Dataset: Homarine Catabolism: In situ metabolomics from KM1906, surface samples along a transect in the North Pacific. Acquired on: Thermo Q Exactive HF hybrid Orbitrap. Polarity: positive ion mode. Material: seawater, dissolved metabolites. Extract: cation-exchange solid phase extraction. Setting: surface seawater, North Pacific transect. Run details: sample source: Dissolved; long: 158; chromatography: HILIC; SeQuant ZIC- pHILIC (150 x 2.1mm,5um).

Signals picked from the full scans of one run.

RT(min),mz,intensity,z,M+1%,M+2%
11.37,318.896,1.9e4,-,-,-
11.37,477.869,1.9e4,-,-,-
11.37,120.066,1.6e4,-,-,-
11.39,206.103,3.3e4,-,-,-
11.39,204.087,1.8e4,-,-,-
11.39,140.144,1.6e4,-,-,-
11.39,121.076,1.5e4,-,-,-
11.42,146.093,5.5e4,-,-,-
11.42,130.050,3.1e4,-,-,-
11.42,238.986,2.1e4,-,-,-
11.42,80.949,1.7e4,-,-,-
11.42,288.290,1.6e4,-,-,-
11.43,261.144,1.7e4,-,-,-
11.43,358.202,1.7e4,-,-,-
11.43,86.097,1.6e4,-,-,-
11.46,124.041,3.0e4,-,-,-
11.46,133.061,1.9e4,-,-,-
11.46,284.295,1.5e4,-,-,-
11.48,63.064,3.1e4,-,-,-
11.48,656.949,1.6e4,-,-,-
11.49,634.967,2.4e4,-,-,-
11.49,155.043,1.9e4,-,-,-
11.49,83.086,1.6e4,-,-,-
11.49,253.946,1.6e4,-,-,-
11.51,420.333,1.7e4,-,-,-
11.52,705.105,3.3e4,-,-,-
11.52,412.994,2.3e4,-,-,-
11.54,398.023,4.9e4,-,-,-
11.54,727.087,3.9e4,-,-,-
11.54,374.041,3.0e4,-,-,-
11.54,556.990,2.7e4,-,-,-
11.54,161.129,2.1e4,-,-,-
11.56,509.011,2.8e4,-,-,-
11.56,749.068,2.6e4,-,-,-
11.56,391.012,2.2e4,-,-,-
11.56,227.291,1.9e4,-,-,-
11.56,411.057,1.9e4,-,-,-
11.57,430.996,4.5e4,-,-,-
11.57,578.971,1.9e4,-,-,-
11.57,648.963,1.9e4,-,-,-
11.57,510.009,1.8e4,-,-,-
11.57,101.060,1.6e4,-,-,-
11.59,432.030,7.2e4,1,25,-
11.59,530.993,4.0e4,1,32,-
11.59,416.052,3.3e4,-,-,-
11.59,415.018,2.8e4,-,-,-
11.59,103.051,2.6e4,-,-,-
11.59,496.980,2.2e4,-,-,-
11.59,570.986,2.0e4,-,-,-
11.59,416.374,1.6e4,-,-,-
11.60,90.056,6.3e4,-,-,-
11.60,322.868,2.2e4,-,-,-
11.60,314.147,1.7e4,-,-,-
11.60,113.060,1.6e4,-,-,-
11.60,139.112,1.5e4,-,-,-
11.62,268.250,3.2e4,-,-,-
11.62,89.035,1.5e4,-,-,-
11.63,117.066,2.5e4,-,-,-
11.63,564.985,2.1e4,-,-,-
11.63,155.118,1.7e4,-,-,-
11.66,128.082,1.7e4,-,-,-
11.66,473.898,1.7e4,-,-,-
11.70,398.913,1.7e4,-,-,-
11.70,141.091,1.5e4,-,-,-
11.73,181.012,4.9e4,-,-,-
11.76,366.109,1.7e4,-,-,-
11.76,72.045,1.6e4,-,-,-
11.77,125.038,3.8e4,-,-,-
11.77,107.061,3.0e4,-,-,-
11.77,136.076,1.8e4,-,-,-
11.77,392.961,1.5e4,-,-,-
11.79,96.056,6.4e4,-,-,-
11.79,85.052,4.5e4,-,-,-
11.79,120.056,4.5e4,-,-,-
11.79,123.056,3.7e4,-,-,-
11.79,97.051,3.0e4,-,-,-
11.79,137.057,2.7e4,-,-,-
11.79,99.067,1.9e4,-,-,-
11.79,135.067,1.9e4,-,-,-
11.79,142.996,1.7e4,-,-,-
11.79,353.936,1.7e4,-,-,-
11.79,113.046,1.7e4,-,-,-
11.79,375.938,1.6e4,-,-,-
11.79,70.041,1.6e4,-,-,-
11.80,240.919,7.5e4,-,-,-
11.80,294.973,5.0e4,-,-,-
11.80,280.900,3.8e4,-,-,-
11.80,338.870,3.2e4,-,-,-
11.80,278.995,3.0e4,-,-,-
11.80,86.097,2.8e4,-,-,-
11.80,552.872,2.6e4,-,-,-
11.80,106.066,2.4e4,-,-,-
11.80,144.081,2.1e4,-,-,-
11.80,140.082,2.1e4,-,-,-
11.80,375.116,1.8e4,-,-,-
11.80,340.349,1.6e4,-,-,-
11.80,110.061,1.6e4,-,-,-
11.82,300.977,3.3e4,-,-,-
11.82,353.906,3.2e4,-,-,-
11.82,150.014,3.0e4,-,-,-
11.82,314.887,2.3e4,-,-,-
11.82,112.095,2.0e4,-,-,-
11.82,475.894,1.8e4,-,-,-
11.82,420.333,1.7e4,-,-,-
11.84,106.050,7.3e4,-,-,-
11.84,76.040,5.7e4,-,-,-
11.84,480.862,1.6e4,-,-,-
11.85,101.060,2.3e4,-,-,-
11.85,98.061,1.9e4,-,-,-
11.85,232.114,1.5e4,-,-,-
11.88,60.058,3.9e4,-,-,-
11.88,179.064,2.1e4,-,-,-
11.88,219.936,1.7e4,-,-,-
11.88,108.045,1.7e4,-,-,-
11.90,275.928,6.0e4,-,-,-
11.90,121.076,2.0e4,-,-,-
11.90,170.154,1.9e4,-,-,-
11.90,178.123,1.7e4,-,-,-
11.90,246.099,1.7e4,-,-,-
11.90,252.145,1.5e4,-,-,-
11.90,291.069,1.5e4,-,-,-
11.91,315.921,5.1e4,-,-,-
11.91,302.882,1.7e4,-,-,-
11.94,157.029,3.8e4,-,-,-
11.94,84.045,1.8e4,-,-,-
11.94,140.037,1.6e4,-,-,-
11.94,141.955,1.5e4,-,-,-
11.96,299.943,2.4e4,-,-,-
11.96,102.067,2.1e4,-,-,-
11.96,381.298,1.8e4,-,-,-
11.96,556.843,1.7e4,-,-,-
11.98,316.189,3.4e4,-,-,-
11.98,438.830,2.9e4,-,-,-
11.98,334.090,2.5e4,-,-,-
11.98,369.135,2.0e4,-,-,-
11.98,142.948,2.0e4,-,-,-
11.98,272.143,1.9e4,-,-,-
11.98,140.107,1.7e4,-,-,-
11.98,256.166,1.5e4,-,-,-
11.99,77.039,3.5e4,-,-,-
11.99,352.909,2.4e4,-,-,-
11.99,198.950,2.1e4,-,-,-
11.99,193.095,2.1e4,-,-,-
11.99,319.930,1.9e4,-,-,-
11.99,220.933,1.7e4,-,-,-
12.01,148.061,5.1e4,-,-,-
12.01,358.877,2.4e4,-,-,-
12.01,379.862,1.7e4,-,-,-
12.01,115.087,1.5e4,-,-,-
12.01,477.869,1.5e4,-,-,-
12.02,318.896,1.9e4,-,-,-
12.04,382.877,4.6e4,-,-,-
12.04,172.097,2.1e4,-,-,-
12.04,130.050,1.7e4,-,-,-
12.05,96.958,7.8e4,-,-,-
12.05,378.863,5.0e4,-,-,-
12.05,298.909,2.8e4,-,-,-
12.05,340.867,2.1e4,-,-,-
12.05,360.852,1.9e4,-,-,-
12.05,374.854,1.9e4,-,-,-
12.05,151.097,1.8e4,-,-,-
12.05,482.837,1.6e4,-,-,-
12.07,274.894,4.2e4,-,-,-
12.07,127.087,2.3e4,-,-,-
12.07,296.918,2.2e4,-,-,-
12.07,294.878,1.8e4,-,-,-
12.07,353.267,1.5e4,-,-,-
12.08,97.065,1.6e4,-,-,-
12.12,380.859,2.8e4,-,-,-
12.12,166.065,2.5e4,-,-,-
12.12,375.116,2.0e4,-,-,-
12.12,153.077,1.8e4,-,-,-
12.12,276.928,1.8e4,-,-,-
12.12,381.298,1.5e4,-,-,-
12.12,88.022,1.5e4,-,-,-
12.12,246.099,1.5e4,-,-,-
12.13,122.007,5.6e4,-,-,-
12.13,202.180,1.8e4,-,-,-
12.13,219.098,1.7e4,-,-,-
12.13,259.951,1.7e4,-,-,-
12.15,401.888,4.3e4,-,-,-
12.15,171.960,1.9e4,-,-,-
12.15,183.975,1.8e4,-,-,-
12.15,398.913,1.6e4,-,-,-
12.16,268.894,4.7e4,-,-,-
12.16,202.934,2.3e4,-,-,-
12.16,479.864,2.0e4,-,-,-
12.16,258.917,1.9e4,-,-,-
12.16,128.082,1.6e4,-,-,-
12.18,136.950,4.6e4,-,-,-
12.18,186.944,4.4e4,-,-,-
12.18,176.103,3.0e4,-,-,-
12.18,124.041,2.9e4,-,-,-
12.18,318.939,2.3e4,-,-,-
12.18,321.914,1.9e4,-,-,-
12.19,457.880,1.9e4,-,-,-
12.19,159.077,1.7e4,-,-,-
12.19,411.057,1.7e4,-,-,-
12.19,72.045,1.6e4,-,-,-
12.21,274.911,2.9e4,-,-,-
12.21,124.043,2.5e4,-,-,-
12.21,142.996,1.6e4,-,-,-
12.22,422.870,2.5e4,-,-,-
12.22,184.920,1.8e4,-,-,-
12.22,301.885,1.7e4,-,-,-
12.22,211.097,1.6e4,-,-,-
12.22,113.060,1.5e4,-,-,-
12.22,204.931,1.5e4,-,-,-
12.22,212.936,1.5e4,-,-,-
12.24,129.957,2.3e4,-,-,-
12.24,197.009,1.5e4,-,-,-
12.25,304.900,2.0e4,-,-,-
12.27,203.956,8.1e4,-,-,-
12.27,134.045,2.4e4,-,-,-
12.27,304.937,1.8e4,-,-,-
12.27,216.160,1.6e4,-,-,-
12.29,333.056,2.2e4,-,-,-
12.29,178.009,2.1e4,-,-,-
12.29,179.011,1.9e4,-,-,-
12.29,142.948,1.6e4,-,-,-
12.33,100.040,1.9e4,-,-,-
12.35,456.883,1.6e4,-,-,-
12.37,102.128,7.9e4,-,-,-
12.37,140.126,1.7e4,-,-,-
12.37,416.374,1.6e4,-,-,-
12.38,649.109,2.7e4,-,-,-
12.38,455.086,2.1e4,-,-,-
12.38,505.093,2.0e4,-,-,-
12.38,239.128,1.9e4,-,-,-
12.38,211.042,1.9e4,-,-,-
12.38,381.298,1.6e4,-,-,-
12.40,398.125,4.4e4,-,-,-
12.40,545.111,4.0e4,-,-,-
12.40,374.137,1.8e4,-,-,-
12.40,216.160,1.5e4,-,-,-
12.41,433.104,7.6e4,-,-,-
12.41,629.093,2.6e4,-,-,-
12.41,459.095,1.8e4,-,-,-
12.41,212.165,1.5e4,-,-,-
12.43,460.125,3.5e4,-,-,-
12.43,417.126,3.4e4,-,-,-
12.43,495.117,3.2e4,-,-,-
12.43,462.124,3.1e4,-,-,-
12.43,477.105,3.1e4,-,-,-
12.43,84.058,2.6e4,-,-,-
12.43,106.053,1.5e4,-,-,-
12.45,374.195,5.3e4,-,-,-
12.45,375.140,3.4e4,-,-,-
12.45,447.348,1.5e4,-,-,-
12.46,89.042,2.3e4,-,-,-
12.46,304.249,2.0e4,-,-,-
12.46,370.184,1.8e4,-,-,-
12.48,726.348,5.0e4,-,-,-
12.48,60.058,4.5e4,-,-,-
12.48,730.300,4.4e4,-,-,-
12.48,815.285,2.7e4,-,-,-
12.48,415.102,1.9e4,-,-,-
12.48,190.008,1.9e4,-,-,-
12.49,543.163,7.6e4,-,-,-
12.49,588.234,6.6e4,-,-,-
12.49,400.222,5.8e4,-,-,-
12.49,537.146,2.8e4,-,-,-
12.49,433.134,2.1e4,-,-,-
12.49,755.044,2.1e4,-,-,-
12.49,89.035,2.0e4,-,-,-
12.49,627.145,2.0e4,-,-,-
12.49,747.269,1.8e4,-,-,-
12.51,337.153,3.4e4,-,-,-
12.51,418.160,3.0e4,-,-,-
12.51,92.071,2.1e4,-,-,-
12.51,392.117,2.0e4,-,-,-
12.51,455.124,1.8e4,-,-,-
12.51,499.186,1.7e4,-,-,-
12.51,353.936,1.6e4,-,-,-
12.51,272.987,1.6e4,-,-,-
12.52,278.995,1.8e4,-,-,-
12.54,260.056,5.7e4,-,-,-
12.54,515.163,4.9e4,-,-,-
12.54,202.033,4.4e4,-,-,-
12.54,520.177,2.6e4,-,-,-
12.54,481.121,1.8e4,-,-,-
12.54,318.939,1.5e4,-,-,-
12.55,333.039,4.5e4,-,-,-
12.55,208.050,2.3e4,-,-,-
12.55,355.021,1.9e4,-,-,-
12.55,153.077,1.7e4,-,-,-
12.55,346.067,1.7e4,-,-,-
12.55,687.196,1.6e4,-,-,-
12.57,243.060,6.8e4,-,-,-
12.57,311.057,6.8e4,-,-,-
12.57,137.057,4.6e4,-,-,-
12.57,226.048,3.5e4,-,-,-
12.57,97.051,3.1e4,-,-,-
12.57,124.051,2.6e4,-,-,-
12.57,73.040,2.2e4,-,-,-
12.57,248.030,2.1e4,-,-,-
12.58,228.998,7.5e4,-,-,-
12.58,85.052,5.6e4,-,-,-
12.58,549.170,5.6e4,-,-,-
12.58,110.072,5.4e4,-,-,-
12.58,120.056,5.3e4,-,-,-
12.58,123.056,5.1e4,-,-,-
12.58,107.061,3.0e4,-,-,-
12.58,277.098,2.6e4,-,-,-
12.58,86.097,2.5e4,-,-,-
12.58,113.071,2.4e4,-,-,-
12.58,70.041,2.4e4,-,-,-
12.58,252.046,2.3e4,-,-,-
12.58,242.025,2.2e4,-,-,-
12.58,135.067,2.0e4,-,-,-
12.58,213.077,2.0e4,-,-,-
12.58,84.081,1.8e4,-,-,-
12.58,399.347,1.7e4,-,-,-
12.58,125.082,1.7e4,-,-,-
12.58,246.099,1.6e4,-,-,-
12.58,220.043,1.5e4,-,-,-
12.58,156.077,1.5e4,-,-,-
12.60,96.056,5.7e4,-,-,-
12.60,84.056,4.2e4,-,-,-
12.60,593.134,2.1e4,-,-,-
12.60,204.979,2.0e4,-,-,-
12.60,182.997,1.9e4,-,-,-
12.62,96.045,8.1e4,-,-,-
12.62,571.152,6.4e4,-,-,-
12.62,265.041,5.0e4,-,-,-
12.62,69.045,4.5e4,-,-,-
12.62,250.051,4.0e4,-,-,-
12.62,77.039,3.5e4,-,-,-
12.62,544.214,3.4e4,-,-,-
12.62,329.979,2.8e4,-,-,-
12.62,227.082,2.4e4,-,-,-
12.62,144.081,2.3e4,-,-,-
12.62,361.029,2.3e4,-,-,-
12.62,168.026,2.2e4,-,-,-
12.62,227.284,1.9e4,-,-,-
12.62,128.144,1.8e4,-,-,-
12.62,108.056,1.6e4,-,-,-
12.63,264.007,4.3e4,-,-,-
12.63,224.015,4.0e4,-,-,-
12.63,240.070,2.0e4,-,-,-
12.63,72.045,1.6e4,-,-,-
12.63,229.199,1.5e4,-,-,-
12.65,383.011,2.3e4,-,-,-
12.65,108.081,1.8e4,-,-,-
12.65,329.280,1.5e4,-,-,-
12.66,258.021,3.5e4,-,-,-
12.66,293.031,2.4e4,-,-,-
12.66,66.035,1.8e4,-,-,-
12.66,97.085,1.7e4,-,-,-
12.68,165.068,2.0e4,-,-,-
12.68,139.050,1.9e4,-,-,-
12.68,232.969,1.8e4,-,-,-
12.68,280.003,1.8e4,-,-,-
12.68,223.054,1.5e4,-,-,-
12.69,190.057,4.8e4,-,-,-
12.69,215.989,4.0e4,-,-,-
12.69,172.024,3.7e4,-,-,-
12.69,124.041,2.3e4,-,-,-
12.69,73.085,1.8e4,-,-,-
12.69,235.081,1.7e4,-,-,-
12.69,141.091,1.6e4,-,-,-
12.71,124.051,2.6e4,-,-,-
12.71,236.039,2.4e4,-,-,-
12.71,273.986,2.2e4,-,-,-
12.71,98.061,1.9e4,-,-,-
12.72,93.045,2.0e4,-,-,-
12.72,110.061,1.6e4,-,-,-
12.74,114.067,2.1e4,-,-,-
12.74,252.004,1.8e4,-,-,-
12.75,278.969,3.1e4,-,-,-
12.75,175.054,1.9e4,-,-,-
12.79,178.123,2.1e4,-,-,-
12.79,197.009,2.1e4,-,-,-
12.79,436.343,1.7e4,-,-,-
12.79,208.935,1.6e4,-,-,-
12.80,275.928,4.0e4,-,-,-
12.80,212.056,2.6e4,-,-,-
12.80,96.053,1.9e4,-,-,-
12.80,301.885,1.7e4,-,-,-
12.80,314.147,1.7e4,-,-,-
12.82,316.955,2.2e4,-,-,-
12.82,128.082,1.7e4,-,-,-
12.82,302.882,1.6e4,-,-,-
12.82,227.287,1.5e4,-,-,-
12.83,304.937,2.2e4,-,-,-
12.83,353.906,2.2e4,-,-,-
12.83,171.102,1.7e4,-,-,-
12.83,284.295,1.6e4,-,-,-
12.83,209.154,1.5e4,-,-,-
12.83,116.053,1.5e4,-,-,-
12.85,300.885,7.0e4,-,-,-
12.85,358.877,1.6e4,-,-,-
12.85,136.076,1.5e4,-,-,-
12.86,124.041,2.5e4,-,-,-
12.86,298.910,2.5e4,-,-,-
12.86,375.117,1.7e4,-,-,-
12.86,99.067,1.7e4,-,-,-
12.88,300.977,2.2e4,-,-,-
12.88,416.848,1.9e4,-,-,-
12.88,360.852,1.7e4,-,-,-
